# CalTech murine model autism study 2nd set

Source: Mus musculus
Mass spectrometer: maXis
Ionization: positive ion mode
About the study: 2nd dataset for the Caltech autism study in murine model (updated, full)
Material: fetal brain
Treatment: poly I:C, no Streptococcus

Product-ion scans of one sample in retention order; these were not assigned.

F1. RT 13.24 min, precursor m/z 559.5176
[559.5188:999],[557.9598:10],[557.4208:19],[557.3635:15],[557.2668:18],[557.0049:15],[556.4000:12],[539.3353:10],[509.0207:14],[423.9503:10],[328.8347:12],[307.1564:12],[218.0207:15],[115.9691:13]

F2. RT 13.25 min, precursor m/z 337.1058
[337.1029:999],[335.2199:139],[335.1783:60],[319.2132:43],[316.9759:38],[292.2520:41],[205.0578:60],[163.0673:62],[80.9488:77]

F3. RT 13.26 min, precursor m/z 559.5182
[559.5187:999],[540.3112:11],[515.2521:13],[490.8496:11],[479.0117:10],[457.2766:17],[420.9239:13],[286.3517:11],[235.1930:14],[226.9389:10],[206.1334:10],[204.1318:17],[195.0994:10],[178.9895:13]

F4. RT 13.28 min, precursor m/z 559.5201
[559.5208:999],[556.3532:13],[516.3265:15],[515.3610:12],[515.3204:33],[489.2690:13],[417.9637:15],[380.2638:12],[261.1619:12],[218.9339:14],[216.9273:19],[203.1366:20],[132.9871:13],[87.0434:13]

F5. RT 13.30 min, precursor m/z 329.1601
[329.1558:999],[327.2087:107],[327.1166:69],[282.2821:98],[281.9136:89],[263.8909:75],[238.8732:72],[235.8975:78],[222.8370:69],[218.8910:78],[158.9668:262],[115.9660:109],[91.9822:86],[90.9786:118]

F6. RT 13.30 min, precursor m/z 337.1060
[337.1075:999],[335.1771:97],[298.9710:56],[270.9829:97],[269.0044:67],[257.2543:47],[254.9911:58],[239.1981:56],[192.0553:53],[190.9075:92],[181.0445:70],[135.0037:147],[133.0284:70],[80.9522:97]

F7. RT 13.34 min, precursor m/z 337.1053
[337.1085:999],[335.2206:158],[335.1495:72],[334.9742:66],[296.2581:55],[293.1465:83],[284.8420:55],[268.1533:80],[263.1639:86],[218.9193:69],[171.0876:91],[135.0009:77],[133.9751:66],[80.9486:58]

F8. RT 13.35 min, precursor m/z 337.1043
[337.1052:999],[335.2236:122],[335.2056:88],[319.2780:61],[319.2455:61],[310.0803:61],[294.8926:64],[278.1354:78],[271.9919:85],[270.9795:105],[202.9902:64],[135.0051:78],[108.8642:71],[107.0886:58]

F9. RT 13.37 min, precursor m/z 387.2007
[387.1993:999],[385.2599:793],[384.9730:95],[384.7122:102],[347.1845:81],[341.1965:450],[340.3414:98],[267.1650:75],[260.1309:119],[216.9245:200],[173.0205:81],[158.0227:78],[149.0155:81],[132.9850:95]

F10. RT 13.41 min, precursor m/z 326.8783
[325.1414:179],[325.0487:200],[286.9224:227],[284.9064:310],[279.9010:324],[261.8977:999],[251.9084:186],[245.8744:289],[238.8800:179],[158.9636:785],[120.0509:172],[108.9877:193],[90.9763:710],[80.9457:220]

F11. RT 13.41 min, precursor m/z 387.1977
[387.2018:999],[385.3028:104],[385.2579:470],[343.0440:80],[341.1847:50],[340.7653:52],[321.9633:50],[318.9978:64],[314.2643:82],[302.9962:66],[218.9204:64],[161.0275:54],[140.1451:52],[80.9489:46]

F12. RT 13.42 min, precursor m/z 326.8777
[325.0320:255],[302.9980:210],[285.9232:203],[284.9039:278],[279.9038:571],[263.8982:390],[261.8943:999],[245.8836:225],[243.8864:203],[238.8499:210],[230.8872:338],[228.8961:210],[158.9628:909],[90.9769:841]

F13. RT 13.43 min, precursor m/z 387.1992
[387.1977:999],[385.2657:431],[384.7183:57],[341.1905:68],[309.0734:100],[305.0052:114],[304.0313:62],[295.1884:80],[283.1472:57],[277.1172:57],[231.1839:64],[216.9314:148],[190.1310:57],[132.9868:59]

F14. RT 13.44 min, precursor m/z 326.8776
[302.7459:145],[279.9048:232],[263.8903:251],[261.8946:999],[238.8711:157],[233.8991:264],[203.8923:226],[191.9043:145],[184.1065:207],[158.9641:597],[135.0040:170],[116.9726:232],[92.9869:232],[90.9796:245]

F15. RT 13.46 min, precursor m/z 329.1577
[329.1595:999],[327.2385:104],[283.1622:104],[274.1025:75],[263.8864:114],[262.9588:88],[260.9532:72],[250.8818:81],[240.8788:91],[220.9081:98],[212.8793:72],[158.9647:381],[95.0832:72],[90.9775:456]

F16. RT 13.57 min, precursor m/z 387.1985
[387.2006:999],[385.2620:418],[385.0985:42],[361.9711:42],[353.1408:53],[346.9653:64],[341.1929:98],[295.0190:57],[259.0683:61],[216.9308:47],[216.9096:42],[193.0664:87],[148.9834:44],[80.9466:100]

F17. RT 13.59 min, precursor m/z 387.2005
[387.1999:999],[385.2525:199],[385.2178:66],[341.1779:106],[339.3470:66],[318.9447:76],[270.9836:66],[216.9229:123],[215.1251:89],[184.8936:55],[134.0170:49],[131.0517:59],[87.0425:53],[80.9486:78]

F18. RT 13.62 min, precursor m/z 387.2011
[387.1992:999],[385.2609:270],[384.7254:31],[319.0114:58],[312.1920:33],[283.1567:45],[218.8568:38],[166.9942:38],[148.9395:38],[138.9054:26],[135.0042:29],[132.9866:39],[98.9249:43],[80.9496:29]

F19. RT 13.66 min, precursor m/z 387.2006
[387.1991:999],[385.4532:72],[385.2544:691],[385.2139:98],[341.1929:130],[330.9853:83],[316.9125:69],[252.8750:72],[218.9237:83],[216.9283:76],[150.9772:83],[150.8269:141],[115.9629:98],[80.9477:83]

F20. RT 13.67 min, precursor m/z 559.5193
[559.5189:999],[557.5848:20],[557.4329:24],[557.3786:26],[557.3384:18],[556.3851:30],[515.3193:26],[513.3420:30],[448.8929:18],[363.0661:18],[261.1688:21],[235.1364:21],[220.9465:23],[87.0450:80]

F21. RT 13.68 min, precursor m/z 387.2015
[387.2013:999],[385.2588:268],[355.0968:35],[343.9773:31],[341.1933:46],[260.9534:31],[257.2301:35],[218.9151:31],[217.9197:32],[216.1070:45],[185.0496:32],[147.0476:32],[101.0704:36],[80.9481:180]

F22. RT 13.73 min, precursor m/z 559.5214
[559.5183:999],[557.3472:17],[556.3674:37],[536.3732:25],[457.2713:24],[284.9102:15],[282.2780:15],[281.2975:14],[235.1645:14],[177.1258:16],[163.0009:15],[158.9668:18],[157.1320:12],[87.0423:21]

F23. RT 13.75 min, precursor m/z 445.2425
[445.2393:999],[443.4135:68],[443.3343:113],[443.2534:51],[408.3196:43],[399.2425:119],[307.2403:49],[247.9851:58],[201.1389:51],[196.0147:43],[173.0792:56],[167.1319:43],[128.9880:62],[114.0623:49]

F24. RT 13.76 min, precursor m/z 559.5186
[559.5199:999],[557.4983:17],[556.8615:14],[556.3624:30],[556.2827:15],[515.3213:41],[469.3136:22],[299.9771:14],[297.8483:15],[296.9069:13],[226.9560:63],[216.9215:19],[87.0510:14],[81.0316:17]

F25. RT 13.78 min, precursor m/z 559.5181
[559.5176:999],[556.3637:24],[542.8799:14],[515.3133:20],[475.2786:13],[390.9572:17],[342.1931:14],[337.0980:14],[315.0669:12],[310.3045:12],[293.7056:18],[213.1135:18],[180.1145:21],[87.0442:20]

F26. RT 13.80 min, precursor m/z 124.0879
[124.0880:999],[124.0362:13],[123.9656:166],[123.8365:11],[123.1182:17],[123.0905:110],[123.0565:16]

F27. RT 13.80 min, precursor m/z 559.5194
[559.5227:999],[557.9288:23],[557.5041:27],[557.3773:29],[556.3831:21],[538.8394:19],[515.3264:45],[420.9029:26],[404.9597:21],[372.4343:18],[337.1214:21],[315.9673:25],[301.0848:21],[135.0072:22]

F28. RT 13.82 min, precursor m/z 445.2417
[445.2411:999],[443.3141:197],[443.2699:78],[443.2172:68],[421.0068:70],[399.2503:90],[358.2109:46],[353.1953:64],[277.0389:54],[238.9268:52],[228.8784:60],[216.9297:58],[195.0109:74],[89.0597:44]

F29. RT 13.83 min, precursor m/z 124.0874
[124.0871:999],[107.0580:12]

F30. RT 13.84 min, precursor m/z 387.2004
[387.2005:999],[385.2578:469],[385.2102:86],[385.1760:40],[357.9604:72],[342.1930:46],[341.1991:103],[339.3457:44],[318.9522:50],[284.1688:42],[219.0372:40],[214.9234:39],[148.9880:57],[135.0040:66]

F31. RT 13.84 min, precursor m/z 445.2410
[445.2396:999],[443.2810:199],[385.0994:85],[340.3623:85],[338.9617:75],[311.9318:70],[245.0069:70],[231.1016:80],[193.0050:65],[185.1538:72],[183.0658:100],[167.0109:72],[158.9505:75],[80.9462:60]

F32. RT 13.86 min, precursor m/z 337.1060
[337.1016:999],[335.1924:71],[321.3205:100],[278.2582:83],[270.8701:87],[236.2346:108],[229.9095:83],[203.0223:83],[202.9920:58],[166.0772:100],[137.1322:96],[135.0060:225],[91.0539:112]

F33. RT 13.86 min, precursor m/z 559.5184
[559.5173:999],[556.4407:36],[556.3854:16],[536.8614:17],[526.9454:18],[517.2618:16],[516.3257:37],[515.3279:40],[514.2206:20],[513.3478:17],[471.0031:16],[360.9957:17],[314.8685:14],[147.0465:18]

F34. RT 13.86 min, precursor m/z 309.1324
[309.1311:999],[307.2020:97],[293.1811:54],[270.0339:108],[268.9997:74],[242.0016:66],[174.9369:112],[137.1045:105],[112.1121:97],[90.9780:70],[82.9479:116]

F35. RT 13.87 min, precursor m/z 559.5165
[559.5173:999],[557.4727:24],[557.3718:28],[556.4394:32],[556.3202:25],[521.0062:20],[516.3201:23],[515.3273:58],[458.2900:22],[411.2730:23],[313.2020:21],[270.8185:20],[237.9787:19],[235.1705:24]

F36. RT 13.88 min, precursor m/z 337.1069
[337.1063:999],[335.1834:80],[319.2578:77],[274.0947:80],[271.9786:121],[267.1137:102],[261.1875:84],[245.1592:88],[208.0916:106],[202.9872:91],[202.0115:113],[184.1226:77],[135.0040:260],[90.9794:66]

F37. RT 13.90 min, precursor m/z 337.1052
[337.1080:999],[319.1966:57],[305.2088:47],[294.9933:50],[291.2516:45],[277.1811:54],[270.9720:40],[244.9639:62],[234.9611:57],[157.1240:71],[136.0086:137],[135.0003:125],[130.9883:54],[90.9775:54]

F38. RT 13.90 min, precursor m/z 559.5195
[559.5182:999],[546.2802:18],[515.3314:17],[457.2733:26],[437.1089:22],[377.1723:17],[371.1649:21],[357.1606:17],[310.3243:19],[252.8688:31],[163.0024:27],[157.1259:16],[115.9572:18],[96.9261:18]

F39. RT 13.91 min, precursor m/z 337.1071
[337.1077:999],[335.2228:79],[335.1835:70],[331.9582:60],[321.3186:77],[319.2965:89],[270.9623:51],[233.0740:43],[193.1371:79],[190.9031:55],[169.0284:60],[154.0533:46],[135.0085:91],[83.0223:94]

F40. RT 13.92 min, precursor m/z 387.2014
[387.2033:999],[385.2573:246],[385.2318:164],[385.1649:46],[361.9718:36],[345.0112:36],[342.1339:38],[341.2000:93],[326.9774:38],[318.9954:69],[304.9764:34],[219.0054:52],[218.9196:40],[216.9229:60]

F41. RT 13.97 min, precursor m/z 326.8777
[325.3204:287],[286.9048:240],[279.9102:643],[263.8929:279],[261.8972:240],[240.1159:302],[230.8883:349],[215.8890:232],[215.8698:240],[203.8864:364],[158.9652:713],[116.9743:209],[101.0728:225],[90.9764:999]

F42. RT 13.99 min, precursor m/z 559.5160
[559.5167:999],[557.8511:46],[557.4406:32],[556.3640:49],[540.9868:42],[516.8189:32],[515.3221:29],[499.0121:23],[457.2948:32],[432.7468:39],[335.3406:25],[330.1736:28],[310.3137:74],[261.1753:25]

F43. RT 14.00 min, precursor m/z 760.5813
[760.5867:746],[758.5683:33],[758.5157:20],[757.5499:127],[756.9936:96],[756.5446:45],[185.0779:54],[184.0744:999],[146.9836:39],[125.0007:46],[86.0963:22]

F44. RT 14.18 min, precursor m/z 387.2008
[387.1976:999],[385.3056:213],[385.2586:461],[367.1971:57],[341.2003:102],[284.9244:54],[269.9938:57],[255.2449:57],[227.0876:54],[222.0421:66],[216.9241:73],[171.0892:77],[161.0385:84],[82.9413:66]

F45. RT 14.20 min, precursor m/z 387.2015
[387.1993:999],[385.2584:346],[361.9714:48],[333.1543:48],[320.9355:42],[318.9845:46],[316.9799:46],[316.9400:44],[297.8901:40],[283.1635:68],[260.9554:70],[220.9530:66],[216.9267:48],[162.9051:42]

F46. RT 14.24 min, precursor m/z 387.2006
[387.2005:999],[385.2585:579],[359.2261:54],[341.1900:199],[329.2097:71],[327.9998:51],[283.1554:49],[270.9814:75],[260.9501:49],[249.9208:60],[218.9236:69],[184.8964:66],[160.0324:51],[90.9769:73]

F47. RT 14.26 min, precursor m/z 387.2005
[387.1994:999],[385.3005:105],[385.2570:567],[345.0027:178],[341.2018:137],[322.1877:64],[218.9236:50],[216.9200:103],[169.0109:57],[140.0532:59],[125.1015:75],[90.9750:87],[82.9443:55],[80.9488:50]

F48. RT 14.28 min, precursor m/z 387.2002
[387.1985:999],[385.2522:565],[385.1538:33],[358.2117:31],[349.2396:33],[341.1903:51],[330.1721:46],[296.3277:29],[295.1851:36],[219.0670:60],[208.9613:44],[90.9763:69],[82.9483:62],[80.9473:122]

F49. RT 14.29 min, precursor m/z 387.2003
[387.1988:999],[385.2986:103],[385.2585:308],[385.1504:50],[341.2037:39],[341.1719:57],[326.9573:37],[321.1409:42],[254.9723:35],[218.9283:58],[218.8464:46],[202.9930:42],[127.1143:32],[120.9908:39]

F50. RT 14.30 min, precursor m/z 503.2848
[503.2804:999],[501.5082:52],[501.3793:75],[501.3197:236],[488.5180:58],[457.2764:75],[436.9955:66],[435.2621:50],[337.1571:64],[298.9692:50],[171.0652:66],[134.9899:56],[133.9794:68],[90.9748:119]

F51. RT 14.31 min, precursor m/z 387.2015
[387.2005:999],[385.2598:697],[341.1944:140],[330.3363:48],[327.0494:52],[316.8647:46],[300.8130:44],[218.9185:44],[184.8863:60],[175.0181:44],[135.0014:98],[101.0667:65],[90.9773:106],[80.9496:67]

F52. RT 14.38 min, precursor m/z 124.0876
[124.0877:999],[124.0402:15],[124.0268:11],[123.9654:95],[123.0909:140],[123.0568:42]

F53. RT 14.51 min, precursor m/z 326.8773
[304.9120:194],[285.1187:216],[279.9061:201],[277.0019:246],[261.8939:365],[210.0439:224],[209.8088:246],[208.9819:179],[202.1218:186],[160.0340:179],[158.9724:425],[134.9966:171],[129.0551:171],[90.9761:999]

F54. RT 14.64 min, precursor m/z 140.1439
[140.1450:999],[116.9706:137]

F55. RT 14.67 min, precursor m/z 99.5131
[98.0067:155],[97.0096:999],[88.0064:204],[82.0490:50]

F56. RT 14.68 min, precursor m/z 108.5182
[106.0153:145],[98.0143:761],[97.8587:48],[97.0091:846],[96.0102:999],[95.0129:77],[90.9472:89],[87.0063:975],[86.0072:210],[83.9985:113],[77.9983:145]

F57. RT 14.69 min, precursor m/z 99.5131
[98.0047:83],[97.0101:999],[96.0112:67],[90.9989:31],[89.0037:158],[88.0038:306],[84.0015:37],[78.9993:37]

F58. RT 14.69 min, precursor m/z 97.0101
[87.0062:999],[86.0075:328],[85.0312:195],[77.9995:250]

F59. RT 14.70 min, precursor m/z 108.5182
[106.0146:60],[104.0183:89],[100.0101:34],[99.9472:39],[99.1357:36],[98.0136:466],[97.0093:93],[96.0100:807],[91.0038:37],[87.0044:999],[86.0064:97],[82.9989:50],[82.0096:33],[77.9988:70]

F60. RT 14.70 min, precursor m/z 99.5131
[98.0075:351],[97.0107:999],[96.0101:562],[92.1069:39],[90.9932:40],[90.9454:89],[88.0043:122],[87.9550:29],[87.0048:464]

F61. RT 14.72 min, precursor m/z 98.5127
[97.0095:335],[96.0848:22],[96.0096:999],[95.0088:33],[90.9879:29],[90.9455:34],[88.0231:52],[88.0045:120],[87.0047:709],[86.0188:38],[79.9898:33]

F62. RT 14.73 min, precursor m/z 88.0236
[86.0061:999],[78.0036:254]

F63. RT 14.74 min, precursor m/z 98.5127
[97.0108:237],[96.0098:999],[95.0112:59],[92.9460:35],[90.9487:33],[88.0274:22],[88.0049:118],[87.0049:959],[82.9984:29],[78.9987:45],[77.9993:47]

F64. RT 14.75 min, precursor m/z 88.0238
[86.0063:999],[81.0010:115],[77.9985:596]

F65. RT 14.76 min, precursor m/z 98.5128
[97.0110:123],[96.9903:20],[96.0097:795],[95.0112:28],[92.9437:23],[90.0028:23],[88.0239:45],[87.0047:999],[86.9836:39],[86.0100:43],[85.9961:21],[78.0005:73]

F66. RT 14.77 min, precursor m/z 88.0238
[86.0071:999],[77.9979:297]

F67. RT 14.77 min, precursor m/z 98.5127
[97.0107:124],[96.0099:999],[95.0105:66],[90.9495:65],[90.0111:25],[87.0049:871],[86.0074:81],[77.9994:94]

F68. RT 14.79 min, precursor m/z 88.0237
[86.0068:999],[79.0201:98],[77.9982:335],[74.9399:49]

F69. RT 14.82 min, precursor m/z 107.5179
[104.0155:110],[97.9484:110],[96.0063:276],[95.0126:386],[93.0217:237],[90.9031:114],[87.0044:999],[86.0065:942],[85.9606:57]

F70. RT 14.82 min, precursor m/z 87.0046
[87.0049:999],[77.9984:330],[77.0042:495]

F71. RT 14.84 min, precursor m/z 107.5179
[104.0166:411],[98.9567:45],[98.0133:235],[97.9466:120],[96.0050:73],[95.0105:355],[93.0211:62],[87.9685:87],[87.0031:258],[86.0070:999],[77.0007:148]

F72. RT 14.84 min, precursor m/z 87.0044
[87.0056:999],[77.0025:279]

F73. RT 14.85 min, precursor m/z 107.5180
[105.0164:217],[96.0109:200],[95.0104:388],[93.0172:211],[88.9506:91],[87.0071:999],[86.0075:970],[85.9091:223],[77.0018:166]

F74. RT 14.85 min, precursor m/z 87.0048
[87.0068:999],[85.0069:455]

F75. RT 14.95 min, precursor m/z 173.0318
[169.9504:188],[154.0320:103],[151.9388:181],[150.9717:222],[150.0155:999],[149.9496:185],[148.9776:800],[146.9980:123],[136.0327:106],[133.9273:113],[132.0044:318],[131.9362:185],[130.9682:370],[122.0191:260]

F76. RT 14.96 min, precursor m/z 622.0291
[622.0301:999],[455.9848:43],[351.9607:40],[329.9545:40],[290.9352:84],[289.9504:55],[288.9326:53],[287.9529:153],[274.9277:52],[269.9387:48],[247.9338:65],[245.9376:120],[229.9218:49],[182.9724:43]

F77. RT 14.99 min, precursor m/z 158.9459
[154.9649:221],[153.9577:269],[146.9626:999],[141.9601:443],[135.9454:613],[131.9664:198],[130.9611:151],[128.9507:636],[126.9662:132],[117.9351:330],[114.9730:933],[113.9651:467],[103.9518:127],[89.9398:217]
